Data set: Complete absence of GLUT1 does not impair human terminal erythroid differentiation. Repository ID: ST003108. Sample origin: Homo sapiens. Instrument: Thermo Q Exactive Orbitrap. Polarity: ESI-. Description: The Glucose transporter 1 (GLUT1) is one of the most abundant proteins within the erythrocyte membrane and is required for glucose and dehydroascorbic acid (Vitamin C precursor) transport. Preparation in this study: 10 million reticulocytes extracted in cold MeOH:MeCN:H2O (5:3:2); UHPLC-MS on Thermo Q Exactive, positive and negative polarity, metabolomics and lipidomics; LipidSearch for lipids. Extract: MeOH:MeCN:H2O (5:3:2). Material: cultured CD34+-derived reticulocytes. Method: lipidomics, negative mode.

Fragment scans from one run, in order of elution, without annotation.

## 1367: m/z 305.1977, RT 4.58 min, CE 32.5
M/Z: 59.0123,135.9054,141.0160,219.0872,289.1664,303.0298,305.1969
Abundance: 430,101,236,999,492,140,958

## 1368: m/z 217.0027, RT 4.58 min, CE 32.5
M/Z: 59.0124,61.9869,115.9195,170.8862,174.9915,217.0027
Abundance: 999,704,30,384,346,206

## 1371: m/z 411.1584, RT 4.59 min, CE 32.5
M/Z: 81.0326,122.0813,130.8617,330.8193,334.7479,404.9792
Abundance: 928,959,862,871,996,999

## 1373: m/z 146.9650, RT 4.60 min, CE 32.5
M/Z: 61.9869
Abundance: 999

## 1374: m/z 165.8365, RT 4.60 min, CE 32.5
M/Z: 54.3460,73.6271,129.0394,150.0081,165.8364
Abundance: 18,18,23,44,999

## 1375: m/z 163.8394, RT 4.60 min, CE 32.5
M/Z: 50.9182,134.0213,141.8492,163.8392
Abundance: 18,21,23,999

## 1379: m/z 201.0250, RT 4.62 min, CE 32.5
M/Z: 59.0124,61.9869,157.0346,159.0140,201.0247
Abundance: 999,136,70,36,161

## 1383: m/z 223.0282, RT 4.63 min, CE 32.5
M/Z: 59.0123,61.9869,84.1200,98.0386,141.0164,223.0281
Abundance: 220,319,55,46,57,999

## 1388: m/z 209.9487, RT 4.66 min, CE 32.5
M/Z: 61.9869,209.9484
Abundance: 999,431

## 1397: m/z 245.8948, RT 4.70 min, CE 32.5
M/Z: 61.9869,199.9010,245.8949
Abundance: 999,276,90

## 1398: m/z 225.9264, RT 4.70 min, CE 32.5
M/Z: 61.9869,115.0383,225.9260
Abundance: 999,31,279

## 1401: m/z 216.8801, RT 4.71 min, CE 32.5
M/Z: 59.0124,61.9869,115.9194,170.8866,174.9914,216.8801
Abundance: 999,560,32,301,358,60
